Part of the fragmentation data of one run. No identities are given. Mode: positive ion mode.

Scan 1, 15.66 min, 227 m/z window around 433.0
# >33%
55.055; 81.077; 100.116; 67.054; 91.059; 95.090; 105.071; 79.059; 83.093
# 8-33%
69.070; 57.070; 93.074; 109.101; 98.988; 107.087; 119.086; 73.047; 123.117

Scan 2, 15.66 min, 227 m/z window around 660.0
# >33%
575.504; 100.116; 81.077; 69.070; 55.055; 95.090; 67.054; 83.093; 576.507
# 8-33%
57.070; 93.074; 182.154; 109.101; 79.059; 107.087; 97.105; 121.101; 210.149

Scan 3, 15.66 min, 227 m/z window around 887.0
# >33%
95.090; 184.074; 81.077; 109.102; 91.060; 107.087; 83.093; 121.102; 93.074; 119.086; 105.071; 89.066; 97.105; 133.102; 123.117; 86.104; 135.117
# 8-33%
79.059

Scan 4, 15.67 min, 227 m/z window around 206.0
# >33%
100.116
# 8-33%
55.055; 78.999; 91.060; 95.054; 67.054; 81.077; 79.059; 83.093; 107.051; 95.090; 98.988; 65.039; 57.070; 69.070; 115.054; 109.101; 105.071

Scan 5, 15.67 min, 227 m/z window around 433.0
# >33%
55.055; 81.077; 100.116; 95.090; 91.059; 67.054; 79.059; 105.071
# 8-33%
69.070; 57.070; 83.093; 93.074; 109.101; 73.047; 98.988; 119.086; 107.087; 121.101

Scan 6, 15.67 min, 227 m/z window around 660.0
# >33%
575.504; 100.116; 69.070; 81.077; 55.055; 95.090; 576.507; 83.093; 67.054
# 8-33%
57.070; 182.154; 93.074; 109.101; 79.059; 107.087; 97.105; 121.101; 210.149

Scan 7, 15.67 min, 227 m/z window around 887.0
# >33%
95.090; 184.074; 81.077; 109.102; 91.060; 107.087; 93.074; 121.102; 83.093; 119.086; 97.105; 105.071; 133.102
# 8-33%
79.059; 86.103; 135.117; 89.066; 123.117

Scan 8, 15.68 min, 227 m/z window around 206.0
# >33%
100.116
# 8-33%
55.055; 78.999; 91.059; 81.077; 95.053; 83.093; 95.090; 107.050; 98.988; 67.054; 79.059; 57.070; 69.070; 65.039; 109.101; 115.054; 93.074

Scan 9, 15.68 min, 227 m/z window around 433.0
# >33%
55.055; 81.077; 67.054; 95.090; 100.116; 91.059; 105.071; 79.059; 69.070
# 8-33%
83.093; 57.070; 93.074; 73.047; 109.101; 119.086; 98.988; 107.087; 117.070

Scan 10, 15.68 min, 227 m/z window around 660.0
# >33%
575.504; 55.055; 69.070; 81.077; 100.116; 95.090; 576.507; 83.093; 67.054
# 8-33%
57.070; 93.074; 182.154; 79.059; 109.101; 97.105; 107.087; 121.101; 210.149

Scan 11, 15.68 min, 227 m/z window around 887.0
# >33%
95.090; 184.074; 81.077; 109.101; 91.060; 93.074; 107.087; 121.102; 83.093; 97.105; 105.071; 119.086; 79.059; 133.101; 123.117; 86.103
# 8-33%
135.117; 131.086

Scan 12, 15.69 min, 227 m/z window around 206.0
# >33%
100.116; 55.055
# 8-33%
78.999; 91.060; 95.054; 67.054; 107.050; 79.059; 81.077; 83.093; 95.090; 98.988; 57.070; 65.039; 115.054; 69.070; 109.101; 53.039

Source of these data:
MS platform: Q Exactive HF-X
Study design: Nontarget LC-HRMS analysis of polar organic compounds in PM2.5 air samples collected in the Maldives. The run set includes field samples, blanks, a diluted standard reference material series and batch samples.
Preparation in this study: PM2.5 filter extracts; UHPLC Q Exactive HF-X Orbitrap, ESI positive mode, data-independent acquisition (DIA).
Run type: standard
Method: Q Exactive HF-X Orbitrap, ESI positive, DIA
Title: MCOH LC-Orbitrap HRMS ESI+ POC Dataset
